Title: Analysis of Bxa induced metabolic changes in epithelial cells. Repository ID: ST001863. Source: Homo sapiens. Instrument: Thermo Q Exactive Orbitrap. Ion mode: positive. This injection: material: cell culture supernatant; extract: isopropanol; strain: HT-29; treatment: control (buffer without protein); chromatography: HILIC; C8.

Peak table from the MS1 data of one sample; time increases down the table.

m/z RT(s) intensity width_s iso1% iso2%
310.223 114 8.1e4 2 - -
452.395 114 7.7e4 2 34 -
235.190 114 7.5e4 2 - -
524.307 114 6.6e4 3 33 -
321.160 114 6.5e4 2 - -
458.348 114 5.9e4 2 31 -
267.123 114 5.8e4 2 - -
256.227 114 5.8e4 2 - -
289.165 114 5.6e4 2 - -
193.159 114 5.4e4 2 - -
363.311 114 5.2e4 2 - -
253.144 114 5.2e4 2 - -
252.181 114 4.9e4 2 - -
351.207 114 4.7e4 1 - -
211.133 114 4.6e4 14 - -
271.154 114 4.6e4 4 - -
365.223 114 4.5e4 2 - -
269.138 114 3.8e4 4 - -
352.306 114 3.5e4 2 - -
315.134 114 3.5e4 2 - -
377.326 114 3.2e4 2 - -
368.265 114 2.9e4 2 - -
222.170 114 2.7e4 2 - -
301.090 114 2.7e4 2 - -
283.154 114 2.7e4 16 - -
301.119 114 2.7e4 2 - -
175.148 114 2.7e4 2 - -
506.173 114 2.7e4 1 - -
393.020 114 2.7e4 6 - -
153.091 114 2.6e4 17 - -
339.171 114 2.6e4 1 - -
207.138 114 2.6e4 3 - -
139.075 114 2.4e4 17 - -
303.180 114 2.1e4 2 - -
249.170 114 2.0e4 2 - -
242.175 114 2.0e4 2 - -
568.333 114 2.0e4 2 - -
222.112 114 2.0e4 2 - -
272.222 114 1.9e4 2 - -
178.086 114 1.5e5 4 10 -
